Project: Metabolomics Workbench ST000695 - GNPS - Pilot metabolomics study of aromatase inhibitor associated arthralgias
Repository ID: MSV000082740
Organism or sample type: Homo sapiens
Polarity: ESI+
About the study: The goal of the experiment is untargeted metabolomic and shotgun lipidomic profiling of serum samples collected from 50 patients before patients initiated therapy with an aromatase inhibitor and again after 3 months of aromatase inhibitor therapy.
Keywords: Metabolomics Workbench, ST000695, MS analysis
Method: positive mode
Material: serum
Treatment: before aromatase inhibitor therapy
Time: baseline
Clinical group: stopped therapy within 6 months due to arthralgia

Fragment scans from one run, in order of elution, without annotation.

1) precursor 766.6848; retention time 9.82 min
strong (20-100%): 766.686, 521.453, 493.422, 549.484, 467.406, 495.437
weak (0-20%): 577.514, 523.468

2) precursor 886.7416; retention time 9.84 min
strong (20-100%): 575.501, 886.746, 577.516, 869.715
weak (0-20%): 613.477

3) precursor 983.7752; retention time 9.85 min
strong (20-100%): 983.771
weak (0-20%): 898.686, 789.616, 59.063, 849.681, 788.591, 923.623, 901.706, 797.654, 789.595, 195.031, 184.074, 923.653, 898.771

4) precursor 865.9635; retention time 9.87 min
strong (20-100%): 577.508, 578.509, 592.498, 605.548, 606.528, 551.498, 576.498, 552.499, 591.487, 580.525, 807.575
weak (0-20%): 848.662, 805.611, 564.489

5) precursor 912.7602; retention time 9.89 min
strong (20-100%): 912.759, 601.516, 603.530, 895.731
weak (0-20%): 577.516, 599.500, 613.478

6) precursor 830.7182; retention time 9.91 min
strong (20-100%): 830.717
weak (0-20%): 535.469, 573.483, 533.451, 559.467, 571.468, 813.688, 575.498, 545.452, 601.512, 585.485, 547.469, 557.452, 561.484

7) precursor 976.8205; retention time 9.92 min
strong (20-100%): 976.825
weak (0-20%): 782.563, 100.113, 597.484, 598.489, 184.072, 973.654, 894.710, 891.708

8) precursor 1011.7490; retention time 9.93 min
strong (20-100%): 237.082, 1011.756, 823.653, 926.713, 967.624, 951.662, 817.702, 951.698, 195.035
weak (0-20%): 975.692, 184.070, 952.644, 824.672, 825.687

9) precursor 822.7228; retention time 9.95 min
strong (20-100%): 822.728
weak (0-20%): 523.461, 524.464, 522.453, 550.480, 576.497, 549.475, 551.477, 548.464, 525.469, 577.499, 805.703, 575.497, 521.446

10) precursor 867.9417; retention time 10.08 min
strong (20-100%): 535.470, 579.521, 580.527, 561.484, 563.792, 573.484, 547.471, 533.450, 578.517, 537.475, 587.516
weak (0-20%): 594.511, 575.502, 601.536

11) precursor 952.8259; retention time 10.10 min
strong (20-100%): 952.820
weak (0-20%): 758.568, 599.496, 100.114, 597.483, 601.510, 879.731, 575.497, 184.073, 625.522, 603.544, 573.483, 935.762, 935.882

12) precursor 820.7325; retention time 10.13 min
strong (20-100%): 549.482, 521.451, 547.467, 575.498, 820.730, 523.468, 577.515, 603.531
weak (0-20%): 803.706, 818.096

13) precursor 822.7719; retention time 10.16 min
strong (20-100%): 549.478, 577.508, 548.473, 523.464, 551.492, 576.504, 550.489, 522.457, 524.473, 525.476, 547.470
weak (0-20%): 521.454, 579.522, 575.501

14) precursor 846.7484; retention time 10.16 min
strong (20-100%): 575.498, 549.483, 573.482, 547.467, 601.514, 846.746, 829.722
weak (0-20%): 263.237, 603.529, 844.031, 811.713, 237.221

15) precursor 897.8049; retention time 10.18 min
strong (20-100%): 576.503, 880.742, 600.504, 575.500, 598.487, 602.519, 624.503, 599.500
weak (0-20%): 597.485, 626.519, 601.515, 623.500, 862.730, 550.487

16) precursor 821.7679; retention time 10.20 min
strong (20-100%): 548.474, 576.505, 550.489, 524.474, 522.458, 547.470, 523.470, 575.501, 549.486, 521.455, 578.520
weak (0-20%): 577.516, 804.710, 604.535

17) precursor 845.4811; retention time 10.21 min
strong (20-100%): 524.476, 549.488, 576.501, 548.479, 550.486, 547.471, 578.518, 523.473, 575.501, 574.487, 572.475, 828.702, 577.516, 573.482

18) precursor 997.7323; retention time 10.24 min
strong (20-100%): 195.036, 997.737
weak (0-20%): 652.534, 937.733, 980.669, 143.119, 877.719, 601.518, 116.969, 650.522, 847.753

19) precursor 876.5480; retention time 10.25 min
strong (20-100%): 577.506, 578.511, 602.510, 576.496, 603.518, 579.517, 859.748, 601.503, 575.489, 858.743
weak (0-20%): 604.524, 600.500, 574.479, 580.520

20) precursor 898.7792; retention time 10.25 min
strong (20-100%): 601.512, 599.497, 898.775, 881.751, 603.528
weak (0-20%): 863.742, 263.236, 627.529, 895.890, 339.288

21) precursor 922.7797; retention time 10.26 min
strong (20-100%): 922.775, 601.515, 575.499, 905.753, 625.515
weak (0-20%): 623.499, 649.514, 603.530, 577.513, 339.288, 313.254, 287.236, 599.499, 337.273

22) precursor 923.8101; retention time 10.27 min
strong (20-100%): 602.518, 906.756, 576.503, 626.518, 601.514, 575.499, 624.501, 650.518, 604.532, 625.514, 623.495, 578.517
weak (0-20%): 603.529, 649.513

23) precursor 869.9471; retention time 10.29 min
strong (20-100%): 561.484, 575.496, 535.469, 537.491, 563.496, 549.477
weak (0-20%): 563.522, 811.572, 811.610, 852.799, 598.583, 572.575, 552.491, 570.558

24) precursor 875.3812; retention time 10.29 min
strong (20-100%): 577.508, 576.504, 601.508, 575.495, 600.504, 857.744, 574.487, 578.514, 602.517, 603.522, 579.521
weak (0-20%): 599.500, 858.749, 573.484

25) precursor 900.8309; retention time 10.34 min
strong (20-100%): 601.509, 603.523, 883.760, 602.519, 600.504, 605.538, 604.535, 599.498, 627.523
weak (0-20%): 577.508, 626.518, 576.503, 865.748, 575.498

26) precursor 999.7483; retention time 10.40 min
strong (20-100%): 195.035, 999.749
weak (0-20%): 575.505

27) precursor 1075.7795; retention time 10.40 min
strong (20-100%): 1075.773, 195.035, 881.738, 880.738
weak (0-20%): 853.711, 875.784, 116.968, 879.761

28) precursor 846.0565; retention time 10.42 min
strong (20-100%): 369.344, 575.490, 573.486, 574.485, 547.478, 184.071, 828.839
weak (0-20%): 599.505, 549.470, 546.560, 151.154, 546.541

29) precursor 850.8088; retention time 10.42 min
strong (20-100%): 577.508, 576.504, 551.494, 550.489, 579.522, 578.519, 553.507, 552.505, 575.501
weak (0-20%): 549.484, 605.538, 604.533, 833.744

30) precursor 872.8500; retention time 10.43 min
strong (20-100%): 575.501, 599.500, 573.484, 855.736, 551.499, 577.514, 601.515
weak (0-20%): 313.273, 837.726

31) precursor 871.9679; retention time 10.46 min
strong (20-100%): 854.721, 854.845, 600.509, 813.668, 575.485, 597.466, 577.530, 574.498, 813.639
weak (0-20%): 572.576, 598.475, 574.474, 573.483, 573.457

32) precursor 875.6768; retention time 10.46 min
strong (20-100%): 602.518, 576.502, 575.499, 578.517, 601.514, 577.514, 858.757, 604.534
weak (0-20%): 603.532, 263.237, 840.747, 872.967, 265.252

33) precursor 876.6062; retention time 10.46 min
strong (20-100%): 577.509, 576.503, 602.519, 603.523, 578.519, 579.522, 575.500, 601.516, 859.759
weak (0-20%): 604.534, 605.536

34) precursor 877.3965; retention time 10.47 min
strong (20-100%): 577.508, 603.523, 576.503, 579.522, 578.518, 602.518, 575.499
weak (0-20%): 604.529, 601.516, 859.760, 605.535, 580.523

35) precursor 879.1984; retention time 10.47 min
strong (20-100%): 578.510, 579.515, 604.527, 577.509, 580.521, 605.528, 603.521, 581.526, 576.502, 861.763, 602.519
weak (0-20%): 606.538, 607.543, 575.502

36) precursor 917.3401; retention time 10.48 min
strong (20-100%): 917.339, 612.882, 613.889
weak (0-20%): 611.875, 614.892

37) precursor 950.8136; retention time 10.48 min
strong (20-100%): 950.809
weak (0-20%): 603.530, 651.528, 933.781, 653.543, 629.545, 577.513, 649.514, 677.543, 601.513, 313.252, 627.531, 625.513, 339.287

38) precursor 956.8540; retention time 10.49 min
strong (20-100%): 956.854
weak (0-20%): 100.113, 602.526, 578.517, 603.522, 939.812, 576.510, 762.580, 83.088, 577.517, 896.712, 939.773

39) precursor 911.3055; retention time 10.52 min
strong (20-100%): 911.302, 607.851
weak (0-20%): 608.862, 606.845, 609.865, 610.874, 905.748, 611.884, 612.875, 611.864, 605.838, 613.894, 909.322, 892.851

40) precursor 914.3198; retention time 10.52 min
strong (20-100%): 914.323, 610.869, 609.862, 611.876
weak (0-20%): 612.881, 895.859, 613.886, 608.864, 592.534, 591.534, 615.620

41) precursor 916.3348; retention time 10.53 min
strong (20-100%): 916.336, 611.877, 612.883
weak (0-20%): 613.888, 610.872

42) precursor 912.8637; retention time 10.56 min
strong (20-100%): 894.856, 591.530, 632.630, 895.769, 613.512, 625.513
weak (0-20%): 630.612, 264.268, 614.619, 589.514, 615.530, 565.517, 601.514, 603.525

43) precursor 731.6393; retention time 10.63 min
strong (20-100%): 731.639, 59.064
weak (0-20%): 184.069

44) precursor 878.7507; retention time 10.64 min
strong (20-100%): 578.518, 579.520, 605.537, 604.534, 577.514, 603.531
weak (0-20%): 861.775, 576.503, 580.532, 581.537

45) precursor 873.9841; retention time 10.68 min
strong (20-100%): 576.502, 600.503, 575.497, 856.744, 369.350, 574.485, 574.587, 599.496, 573.484, 602.523, 577.515
weak (0-20%): 578.532, 602.499, 856.816

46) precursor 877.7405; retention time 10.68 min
strong (20-100%): 578.517, 604.533, 577.514, 603.530
weak (0-20%): 576.504, 580.534, 860.771, 575.500, 579.530, 874.977, 606.548, 265.252

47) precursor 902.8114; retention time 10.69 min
strong (20-100%): 603.528, 902.807, 601.514, 605.544, 885.784
weak (0-20%): 629.546, 577.515, 575.499, 265.252

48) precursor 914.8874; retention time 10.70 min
strong (20-100%): 896.872, 601.511, 603.528, 615.527, 617.548, 605.544
weak (0-20%): 614.620, 627.531, 591.531, 264.269, 897.778, 593.540, 630.623, 629.550

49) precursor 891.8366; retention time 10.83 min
strong (20-100%): 592.535, 604.535, 591.532, 603.529
weak (0-20%): 618.551, 578.519, 617.545, 577.515, 590.519, 874.781, 606.549, 594.551

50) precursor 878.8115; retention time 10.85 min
strong (20-100%): 605.545, 577.514, 579.529, 878.808
weak (0-20%): 551.500, 861.785

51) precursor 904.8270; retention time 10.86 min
strong (20-100%): 605.544, 603.529, 904.824, 631.561, 577.515
weak (0-20%): 887.801, 607.558, 901.918, 265.252

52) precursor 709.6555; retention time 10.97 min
strong (20-100%): 709.655, 59.064
weak (0-20%): 691.686, 707.360, 369.348

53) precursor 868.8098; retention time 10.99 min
strong (20-100%): 868.814, 581.539, 580.533
weak (0-20%): 579.533

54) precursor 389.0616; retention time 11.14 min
strong (20-100%): 195.036, 116.969
weak (0-20%): 371.053, 389.064

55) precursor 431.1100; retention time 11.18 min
strong (20-100%): 237.082, 195.035
weak (0-20%): 116.968, 431.114

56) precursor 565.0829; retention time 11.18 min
strong (20-100%): 371.052, 195.035
weak (0-20%): 329.005, 565.076, 310.997

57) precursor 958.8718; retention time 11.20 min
strong (20-100%): 958.869, 659.594
weak (0-20%): 661.608, 603.529, 685.606, 601.516, 575.500, 657.576, 687.617, 941.850, 573.484, 663.620, 631.561, 577.511

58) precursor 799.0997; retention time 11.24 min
strong (20-100%): 411.045, 217.017, 605.071
weak (0-20%): 799.102, 587.052

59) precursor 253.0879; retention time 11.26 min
strong (20-100%): 195.036, 116.968, 59.063
weak (0-20%): 253.089, 134.978

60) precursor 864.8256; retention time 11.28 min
strong (20-100%): 864.827, 591.567, 565.553
weak (0-20%): 563.537, 577.516, 847.815, 806.570, 593.576, 619.590, 605.552
